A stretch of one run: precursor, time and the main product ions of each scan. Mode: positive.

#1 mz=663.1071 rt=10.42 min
(108.082) 9
(117.087) 4
(175.129) 4
(186.119) 4
(233.168) 5
(380.242) 4
(409.755) 4
(431.265) 4
(433.262) 6
(438.280) 4
(447.277) 6
(467.293) 5
(491.310) 4
(505.321) 4
(563.363) 5
(593.372) 4
(607.390) 5
(663.097) 100

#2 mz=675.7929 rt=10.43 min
(117.090) 56
(331.202) 53
(389.244) 64
(419.253) 98
(424.261) 63
(424.766) 49
(447.285) 100
(453.284) 99
(467.301) 46
(477.298) 59
(489.315) 49
(496.313) 47
(505.322) 85
(535.334) 58
(563.365) 54
(593.377) 56
(621.406) 65
(651.417) 54

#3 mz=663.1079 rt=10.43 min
(115.073) 4
(117.089) 5
(175.130) 5
(375.228) 5
(380.238) 3
(389.245) 6
(402.250) 4
(409.256) 4
(438.282) 3
(447.284) 6
(460.290) 4
(467.305) 3
(491.311) 3
(505.322) 5
(549.353) 3
(563.368) 3
(607.390) 4
(663.103) 100

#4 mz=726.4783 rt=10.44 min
(89.058) 2
(117.089) 3
(175.131) 2
(233.170) 3
(389.243) 3
(391.222) 3
(395.241) 2
(417.260) 2
(424.263) 2
(439.269) 3
(446.276) 2
(467.293) 3
(491.310) 2
(563.369) 3
(623.388) 3
(651.414) 2
(709.457) 3
(726.477) 100

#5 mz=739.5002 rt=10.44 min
(99.077) 56
(117.088) 100
(175.130) 73
(377.208) 62
(403.237) 66
(410.249) 61
(461.280) 72
(490.303) 63
(497.309) 61
(505.328) 74
(563.367) 77
(621.402) 57
(679.454) 79
(725.454) 71
(735.807) 59
(736.148) 77
(736.472) 98
(737.488) 79

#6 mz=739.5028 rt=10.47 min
(117.089) 63
(151.084) 37
(345.199) 41
(351.219) 39
(377.215) 39
(389.244) 100
(409.259) 41
(435.248) 53
(447.290) 46
(461.284) 53
(461.788) 41
(519.828) 41
(548.338) 49
(563.367) 41
(725.456) 68
(735.810) 39
(736.141) 47
(737.488) 54

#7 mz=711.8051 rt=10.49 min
(117.088) 4
(175.130) 2
(359.219) 2
(380.237) 3
(388.244) 2
(389.246) 2
(405.238) 3
(417.257) 2
(438.282) 3
(447.285) 4
(463.279) 2
(475.296) 3
(505.329) 4
(521.324) 3
(662.777) 2
(679.452) 3
(695.442) 2
(711.805) 100

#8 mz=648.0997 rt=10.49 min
(108.082) 2
(117.090) 4
(157.101) 3
(175.131) 4
(342.214) 3
(371.234) 3
(380.238) 2
(389.244) 6
(409.260) 3
(438.792) 3
(447.285) 5
(467.302) 3
(467.804) 3
(505.323) 4
(525.340) 2
(563.365) 4
(621.409) 3
(648.097) 100

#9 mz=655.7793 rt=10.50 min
(117.089) 93
(175.131) 89
(313.196) 79
(373.232) 74
(375.234) 52
(380.240) 62
(389.246) 74
(390.249) 61
(409.262) 100
(431.272) 86
(433.275) 59
(438.284) 72
(438.781) 69
(447.287) 89
(489.311) 85
(491.310) 79
(496.317) 75
(621.406) 61

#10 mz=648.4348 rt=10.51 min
(108.084) 3
(313.194) 4
(331.205) 3
(371.238) 3
(380.236) 4
(389.245) 6
(409.263) 4
(409.763) 3
(438.283) 4
(447.287) 6
(467.304) 3
(467.802) 4
(496.321) 4
(505.328) 6
(525.340) 3
(563.368) 3
(621.409) 4
(648.433) 100

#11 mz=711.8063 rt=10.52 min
(99.078) 2
(117.089) 3
(175.130) 3
(388.239) 2
(389.245) 3
(405.239) 2
(424.267) 2
(438.282) 2
(447.284) 4
(467.304) 2
(496.320) 2
(504.317) 2
(505.326) 2
(562.358) 2
(563.371) 3
(621.406) 3
(663.440) 2
(711.807) 100

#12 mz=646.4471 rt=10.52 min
(117.090) 38
(233.172) 38
(313.195) 36
(331.203) 41
(380.241) 39
(389.246) 100
(409.261) 68
(409.760) 38
(438.283) 68
(447.287) 66
(467.301) 53
(467.807) 39
(496.324) 36
(496.826) 28
(505.329) 82
(563.371) 47
(564.374) 38
(621.411) 44

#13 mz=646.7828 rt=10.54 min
(117.089) 46
(175.131) 33
(233.173) 35
(351.220) 54
(371.239) 44
(380.242) 55
(389.247) 84
(409.264) 45
(438.285) 37
(447.290) 100
(467.304) 71
(496.324) 45
(505.331) 83
(506.331) 44
(525.345) 39
(563.372) 55
(564.376) 35
(621.413) 67

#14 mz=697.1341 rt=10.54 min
(117.090) 4
(285.169) 3
(313.196) 3
(389.247) 4
(395.245) 3
(409.771) 3
(419.260) 3
(438.282) 3
(447.288) 4
(453.288) 4
(467.303) 3
(477.300) 3
(505.327) 3
(648.439) 3
(648.770) 4
(651.421) 3
(679.455) 4
(697.133) 100

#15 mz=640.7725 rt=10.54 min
(117.090) 40
(175.133) 38
(313.197) 33
(351.218) 37
(371.238) 34
(380.241) 33
(389.247) 78
(409.262) 79
(409.764) 41
(438.284) 98
(438.789) 44
(447.288) 100
(448.291) 40
(467.306) 72
(496.326) 38
(496.823) 36
(505.329) 53
(525.343) 35

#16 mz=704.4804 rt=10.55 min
(115.076) 59
(117.090) 53
(157.099) 60
(380.241) 55
(388.239) 55
(388.734) 61
(389.247) 85
(405.244) 68
(446.281) 78
(447.287) 69
(467.303) 52
(475.302) 100
(504.322) 82
(505.330) 72
(521.328) 52
(533.339) 63
(648.100) 80
(648.433) 92

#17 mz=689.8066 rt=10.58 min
(117.091) 86
(175.131) 79
(337.206) 62
(361.220) 89
(389.246) 100
(395.250) 83
(409.265) 63
(419.258) 97
(424.270) 81
(447.288) 96
(453.288) 90
(467.311) 67
(482.310) 86
(482.814) 69
(505.331) 68
(563.370) 72
(648.099) 93
(648.770) 81

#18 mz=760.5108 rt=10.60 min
(99.080) 3
(117.091) 3
(151.084) 3
(175.131) 3
(379.232) 3
(409.258) 3
(419.251) 3
(453.286) 3
(468.300) 3
(475.811) 3
(526.341) 3
(621.408) 3
(648.101) 3
(697.118) 4
(711.479) 3
(711.824) 3
(738.502) 3
(760.510) 100

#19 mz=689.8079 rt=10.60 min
(117.091) 64
(157.122) 50
(233.176) 45
(313.193) 45
(361.213) 50
(389.249) 69
(395.253) 56
(419.259) 81
(424.270) 57
(438.289) 52
(447.295) 55
(453.292) 100
(477.300) 56
(482.313) 52
(482.811) 44
(511.329) 44
(648.435) 50
(679.452) 49

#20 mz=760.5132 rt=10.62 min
(89.060) 2
(157.123) 2
(180.106) 3
(233.170) 2
(345.206) 2
(409.271) 2
(431.279) 2
(432.269) 2
(438.288) 3
(490.315) 4
(519.333) 3
(524.338) 2
(577.367) 2
(606.396) 3
(648.427) 3
(679.460) 2
(696.811) 2
(760.513) 100

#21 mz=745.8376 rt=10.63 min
(99.077) 3
(115.076) 3
(117.091) 3
(361.226) 3
(366.228) 3
(395.251) 3
(402.256) 3
(409.265) 3
(409.764) 3
(439.280) 3
(453.286) 4
(497.317) 3
(563.371) 3
(696.809) 4
(697.136) 6
(697.469) 5
(697.803) 4
(745.837) 100

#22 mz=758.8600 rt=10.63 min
(115.077) 65
(117.091) 93
(374.224) 61
(380.241) 63
(389.249) 67
(403.749) 59
(409.267) 68
(431.278) 66
(461.289) 83
(490.823) 59
(505.343) 71
(563.377) 100
(679.462) 60
(711.476) 58
(711.814) 71
(712.489) 75
(737.502) 92
(755.500) 58

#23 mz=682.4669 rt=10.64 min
(108.086) 3
(117.091) 3
(186.125) 2
(373.241) 3
(389.252) 2
(409.267) 2
(431.280) 3
(433.280) 4
(438.293) 2
(447.294) 3
(460.303) 3
(467.305) 3
(491.322) 2
(563.380) 2
(576.385) 2
(665.449) 3
(679.462) 2
(682.466) 100

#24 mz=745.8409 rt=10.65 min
(99.080) 2
(117.089) 2
(347.210) 2
(391.235) 2
(429.277) 2
(438.287) 2
(467.304) 3
(491.318) 2
(497.324) 2
(497.819) 3
(505.337) 2
(526.347) 2
(642.429) 2
(697.142) 5
(697.482) 4
(698.151) 2
(737.504) 4
(745.840) 100

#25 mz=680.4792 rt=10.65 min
(117.091) 76
(375.235) 56
(389.253) 77
(402.261) 58
(409.268) 79
(431.281) 59
(438.290) 64
(447.294) 86
(460.304) 100
(467.309) 68
(489.320) 63
(491.318) 59
(505.339) 88
(549.362) 60
(563.377) 67
(607.404) 62
(621.414) 53
(665.447) 70

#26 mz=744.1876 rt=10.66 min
(158.092) 56
(313.199) 41
(371.237) 51
(389.251) 77
(409.267) 44
(410.258) 57
(438.291) 52
(439.280) 45
(446.286) 48
(447.295) 55
(468.298) 89
(475.309) 44
(482.320) 52
(497.831) 46
(505.338) 53
(696.806) 94
(697.136) 100
(741.172) 66

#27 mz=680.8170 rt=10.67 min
(117.091) 83
(175.135) 55
(344.217) 53
(373.241) 49
(375.239) 78
(380.247) 61
(389.253) 88
(402.261) 60
(433.282) 63
(438.291) 51
(447.296) 100
(467.314) 77
(489.827) 54
(505.336) 52
(518.346) 75
(563.381) 57
(621.424) 58
(665.448) 66

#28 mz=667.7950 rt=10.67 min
(108.088) 3
(117.092) 2
(175.135) 3
(233.176) 3
(380.250) 3
(389.254) 5
(409.770) 2
(438.292) 5
(447.298) 5
(467.313) 4
(467.811) 2
(496.336) 4
(503.319) 4
(505.335) 5
(563.380) 3
(621.426) 2
(622.429) 3
(667.794) 100

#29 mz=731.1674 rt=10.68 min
(175.137) 3
(255.157) 5
(388.242) 3
(409.274) 3
(409.773) 3
(417.263) 3
(438.280) 3
(446.296) 4
(463.293) 3
(475.308) 3
(505.339) 4
(525.362) 3
(562.375) 3
(563.386) 3
(682.467) 8
(682.805) 11
(728.493) 4
(731.167) 100

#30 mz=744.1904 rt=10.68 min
(117.091) 74
(389.253) 72
(409.271) 69
(410.258) 82
(439.287) 87
(463.282) 71
(468.799) 65
(489.325) 76
(497.826) 72
(505.334) 100
(621.420) 63
(679.467) 61
(696.801) 85
(697.142) 83
(697.480) 98
(737.503) 70
(739.497) 72
(740.489) 68

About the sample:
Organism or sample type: Mus musculus
Mass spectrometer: maXis
Sample: time: day after treatment: d11; treatment stage: Post-treatment; method: C18 reverse phase, positive ESI LC-MS/MS; material: feces; treatment: drinking water only (control)
